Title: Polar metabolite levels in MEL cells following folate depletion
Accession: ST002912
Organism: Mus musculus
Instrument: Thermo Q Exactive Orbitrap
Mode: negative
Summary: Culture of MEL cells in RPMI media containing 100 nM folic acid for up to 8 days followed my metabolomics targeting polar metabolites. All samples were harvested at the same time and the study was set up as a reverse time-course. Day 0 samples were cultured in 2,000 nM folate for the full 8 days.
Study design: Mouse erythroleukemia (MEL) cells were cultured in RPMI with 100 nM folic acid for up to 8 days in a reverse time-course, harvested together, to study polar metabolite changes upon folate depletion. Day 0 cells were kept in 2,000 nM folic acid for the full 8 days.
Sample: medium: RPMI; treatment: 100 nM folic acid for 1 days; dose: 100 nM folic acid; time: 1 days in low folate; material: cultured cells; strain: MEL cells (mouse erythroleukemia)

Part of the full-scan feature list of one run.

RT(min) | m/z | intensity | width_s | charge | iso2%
11.13 | 565.918 | 1.2e5 | 14 | - | -
11.13 | 793.449 | 1.0e5 | 9 | - | -
11.13 | 513.975 | 8.2e4 | 17 | - | -
11.13 | 506.299 | 7.8e4 | 10 | - | -
11.13 | 417.022 | 7.6e4 | 16 | - | -
11.13 | 383.028 | 7.4e4 | 14 | - | -
11.13 | 506.051 | 7.3e4 | 9 | - | -
11.13 | 102.020 | 6.3e4 | 23 | - | -
11.13 | 291.455 | 6.2e4 | 11 | - | -
11.13 | 175.033 | 6.1e4 | 9 | - | -
11.13 | 297.154 | 5.3e4 | 11 | - | -
11.13 | 136.963 | 4.9e4 | 18 | - | -
11.13 | 506.371 | 3.9e4 | 7 | - | -
11.13 | 517.014 | 3.1e4 | 9 | - | -
11.17 | 546.504 | 4.4e5 | 14 | 2 | -
11.17 | 232.925 | 2.2e5 | 9 | - | -
11.17 | 439.098 | 1.9e5 | 11 | - | -
11.17 | 347.061 | 6.9e4 | 23 | - | -
11.17 | 512.980 | 2.7e4 | 7 | - | -
11.21 | 105.020 | 5.1e5 | 77 | - | -
11.21 | 272.001 | 3.4e5 | 14 | - | -
11.21 | 135.036 | 2.5e5 | 21 | - | -
11.21 | 282.523 | 2.0e5 | 16 | 2 | -
11.21 | 587.033 | 1.4e5 | 16 | - | -
11.21 | 735.985 | 1.0e5 | 9 | - | -
11.21 | 647.920 | 8.6e4 | 12 | - | -
11.21 | 171.067 | 6.4e4 | 368 | - | -
11.21 | 317.100 | 5.3e4 | 16 | - | -
11.21 | 101.061 | 5.3e4 | 307 | - | -
11.21 | 533.207 | 5.0e4 | 14 | - | -
11.21 | 135.083 | 4.3e4 | 9 | - | -
11.21 | 244.962 | 4.3e4 | 12 | - | -
11.21 | 505.042 | 3.9e4 | 7 | - | -
11.21 | 159.067 | 3.8e4 | 56 | - | -
11.21 | 505.178 | 2.4e4 | 7 | - | -
11.25 | 415.038 | 3.8e5 | 12 | - | -
11.25 | 349.023 | 2.8e5 | 14 | - | -
11.25 | 211.002 | 1.8e5 | 16 | - | -
11.25 | 152.987 | 1.3e5 | 19 | - | -
11.25 | 390.956 | 1.3e5 | 14 | - | -
11.25 | 125.900 | 9.3e4 | 21 | - | -
11.25 | 304.983 | 8.1e4 | 12 | - | -
11.25 | 160.950 | 8.1e4 | 67 | - | -
11.25 | 172.002 | 7.6e4 | 28 | - | -
11.25 | 72.993 | 7.5e4 | 42 | - | -
11.25 | 382.040 | 6.6e4 | 9 | - | -
11.25 | 233.031 | 6.4e4 | 18 | - | -
11.25 | 348.027 | 6.3e4 | 9 | - | -
11.25 | 80.965 | 6.2e4 | 468 | - | -
11.25 | 328.938 | 6.1e4 | 12 | - | -
11.25 | 130.015 | 5.8e4 | 40 | - | -
11.25 | 473.171 | 5.6e4 | 9 | - | -
11.25 | 387.971 | 5.3e4 | 23 | - | -
11.25 | 336.328 | 5.3e4 | 28 | - | -
11.25 | 140.036 | 4.2e4 | 14 | - | -
11.25 | 519.192 | 3.8e4 | 16 | - | -
11.29 | 742.073 | 4.8e5 | 16 | 1 | -
11.29 | 310.989 | 4.4e5 | 21 | - | -
11.29 | 407.029 | 4.3e5 | 19 | 1 | -
11.29 | 390.038 | 2.8e5 | 21 | - | -
11.29 | 425.041 | 2.6e5 | 16 | - | -
11.29 | 228.997 | 2.2e5 | 21 | - | -
11.29 | 388.967 | 2.1e5 | 26 | - | -
11.29 | 309.507 | 2.1e5 | 16 | - | -
11.29 | 135.035 | 1.7e5 | 21 | - | -
11.29 | 309.993 | 1.1e5 | 16 | - | -
11.29 | 406.033 | 1.1e5 | 19 | - | -
11.29 | 135.072 | 8.0e4 | 21 | - | -
11.29 | 307.081 | 7.9e4 | 58 | - | -
11.29 | 424.043 | 7.3e4 | 12 | - | -
11.29 | 346.949 | 6.3e4 | 14 | - | -
11.29 | 129.092 | 6.0e4 | 65 | - | -
11.29 | 154.015 | 5.1e4 | 21 | - | -
11.29 | 134.978 | 5.0e4 | 26 | - | -
11.29 | 89.006 | 4.6e4 | 16 | - | -
11.29 | 271.105 | 4.4e4 | 9 | - | -
11.29 | 620.024 | 4.3e4 | 12 | - | -
11.29 | 127.898 | 4.3e4 | 63 | - | -
11.29 | 306.941 | 4.2e4 | 16 | - | -
11.29 | 109.041 | 4.1e4 | 9 | - | -
11.29 | 351.039 | 3.9e4 | 12 | - | -
11.29 | 527.067 | 3.6e4 | 12 | - | -
11.32 | 393.009 | 4.7e5 | 19 | - | -
11.32 | 323.077 | 1.2e5 | 14 | - | -
11.32 | 362.052 | 1.0e5 | 14 | - | -
11.32 | 332.064 | 9.1e4 | 19 | - | -
11.32 | 381.032 | 6.5e4 | 19 | - | -
11.32 | 466.945 | 5.0e4 | 16 | - | -
11.32 | 182.997 | 4.8e4 | 12 | - | -
11.32 | 137.025 | 4.1e4 | 54 | - | -
11.32 | 135.083 | 3.1e4 | 16 | - | -
11.36 | 365.038 | 4.1e5 | 32 | 1 | -
11.36 | 303.084 | 2.4e5 | 14 | - | -
11.36 | 125.900 | 1.0e5 | 9 | - | -
11.36 | 262.964 | 8.9e4 | 19 | - | -
11.36 | 239.004 | 8.8e4 | 28 | - | -
11.36 | 135.019 | 7.9e4 | 12 | - | -
11.36 | 157.012 | 7.7e4 | 16 | - | -
11.36 | 176.021 | 6.7e4 | 9 | - | -
11.36 | 145.051 | 5.7e4 | 67 | - | -
11.36 | 389.018 | 5.1e4 | 12 | - | -
11.36 | 187.098 | 3.8e4 | 28 | - | -
11.40 | 349.055 | 4.2e5 | 21 | - | -
11.40 | 357.001 | 1.9e5 | 16 | - | -
11.40 | 467.046 | 1.8e5 | 14 | - | -
11.40 | 199.002 | 1.6e5 | 14 | - | -
11.40 | 160.963 | 1.3e5 | 14 | - | -
11.40 | 143.108 | 9.5e4 | 509 | - | -
11.40 | 400.995 | 6.6e4 | 12 | - | -
11.40 | 394.013 | 6.3e4 | 19 | - | -
11.40 | 380.017 | 5.4e4 | 14 | - | -
11.40 | 337.001 | 5.3e4 | 14 | - | -
11.40 | 378.983 | 4.3e4 | 12 | - | -
11.40 | 141.020 | 3.4e4 | 12 | - | -
11.40 | 787.997 | 3.0e4 | 9 | - | -
11.40 | 272.090 | 2.6e4 | 9 | - | -
11.42 | 519.053 | 1.1e5 | 9 | - | -
11.44 | 175.036 | 3.8e5 | 9 | - | -
11.44 | 347.003 | 2.6e5 | 12 | - | -
11.44 | 132.031 | 2.4e5 | 14 | - | -
11.44 | 435.056 | 1.5e5 | 14 | - | -
11.44 | 377.014 | 1.3e5 | 26 | - | -
11.44 | 447.064 | 1.2e5 | 16 | - | -
11.44 | 135.025 | 1.1e5 | 16 | - | -
11.44 | 381.083 | 1.1e5 | 16 | - | -
11.44 | 328.993 | 1.0e5 | 12 | - | -
11.44 | 428.086 | 1.0e5 | 12 | - | -
11.44 | 445.017 | 7.3e4 | 9 | - | -
11.44 | 304.062 | 6.3e4 | 14 | - | -
11.44 | 359.004 | 6.2e4 | 14 | - | -
11.44 | 302.011 | 5.9e4 | 9 | - | -
11.44 | 212.037 | 5.8e4 | 14 | - | -
11.44 | 535.586 | 5.3e4 | 14 | - | -
11.44 | 220.984 | 4.4e4 | 14 | - | -
11.44 | 136.965 | 4.0e4 | 14 | - | -
11.44 | 451.051 | 3.9e4 | 9 | - | -
11.44 | 126.020 | 3.6e4 | 42 | - | -
11.44 | 407.099 | 3.3e4 | 9 | - | -
11.48 | 331.008 | 3.6e5 | 12 | 1 | -
11.48 | 361.019 | 2.6e5 | 14 | - | -
11.48 | 232.953 | 2.1e5 | 12 | - | -
11.48 | 254.992 | 9.3e4 | 14 | - | -
11.48 | 226.943 | 9.3e4 | 12 | - | -
11.48 | 360.106 | 8.4e4 | 14 | - | -
11.48 | 288.960 | 7.6e4 | 14 | - | -
11.48 | 186.047 | 7.1e4 | 14 | - | -
11.48 | 350.059 | 5.1e4 | 16 | - | -
11.48 | 589.110 | 4.1e4 | 9 | - | -
11.48 | 332.022 | 3.5e4 | 14 | - | -
11.48 | 366.939 | 3.3e4 | 9 | - | -
11.48 | 93.035 | 3.3e4 | 14 | - | -
11.48 | 384.052 | 3.3e4 | 21 | - | -
11.48 | 117.056 | 3.1e4 | 9 | - | -
11.52 | 402.012 | 3.3e5 | 16 | 1 | -
11.52 | 535.086 | 1.2e5 | 16 | - | -
11.52 | 206.968 | 9.3e4 | 16 | - | -
11.52 | 125.025 | 6.5e4 | 44 | - | -
11.52 | 113.036 | 4.4e4 | 51 | - | -
11.52 | 151.052 | 4.4e4 | 9 | - | -
11.52 | 94.978 | 4.3e4 | 40 | - | -
11.52 | 197.007 | 4.0e4 | 35 | - | -
11.52 | 441.182 | 3.9e4 | 30 | - | -
11.52 | 72.970 | 3.8e4 | 49 | - | -
11.52 | 257.968 | 3.5e4 | 23 | - | -
11.52 | 154.960 | 2.6e4 | 40 | - | -
11.52 | 465.090 | 2.5e4 | 12 | - | -
11.52 | 323.063 | 2.5e4 | 9 | - | -
11.56 | 368.057 | 2.6e5 | 35 | 1 | -
11.56 | 170.997 | 8.5e4 | 56 | - | -
11.56 | 241.013 | 5.2e4 | 14 | - | -
11.56 | 144.031 | 4.5e4 | 49 | - | -
11.56 | 490.049 | 4.4e4 | 14 | - | -
11.56 | 233.530 | 4.4e4 | 9 | - | -
11.56 | 189.041 | 4.1e4 | 26 | - | -
11.56 | 401.059 | 3.9e4 | 35 | - | -
11.56 | 85.013 | 3.0e4 | 9 | - | -
11.56 | 235.171 | 3.0e4 | 26 | - | -
11.56 | 337.042 | 2.7e4 | 9 | - | -
11.60 | 289.069 | 2.4e5 | 14 | - | -
11.60 | 261.073 | 9.9e4 | 12 | - | -
11.60 | 175.017 | 8.8e4 | 21 | - | -
11.60 | 147.067 | 3.8e4 | 37 | - | -
11.60 | 312.173 | 3.6e4 | 9 | - | -
11.60 | 201.136 | 3.4e4 | 16 | - | -
11.63 | 118.999 | 2.9e5 | 9 | - | -
11.63 | 253.003 | 9.0e4 | 33 | - | -
11.63 | 173.958 | 7.1e4 | 47 | - | -
11.63 | 271.058 | 6.6e4 | 12 | - | -
11.63 | 386.067 | 5.3e4 | 33 | - | -
11.63 | 206.031 | 5.2e4 | 35 | - | -
11.63 | 94.984 | 4.8e4 | 21 | - | -
11.63 | 107.934 | 4.2e4 | 58 | - | -
11.63 | 136.964 | 3.9e4 | 9 | - | -
11.63 | 243.063 | 3.9e4 | 9 | - | -
11.63 | 140.966 | 3.8e4 | 33 | - | -
11.63 | 294.030 | 3.8e4 | 14 | - | -
11.63 | 305.053 | 3.4e4 | 21 | - | -
11.63 | 91.040 | 3.0e4 | 16 | - | -
11.63 | 233.031 | 2.9e4 | 19 | - | -
11.63 | 154.088 | 2.7e4 | 16 | - | -
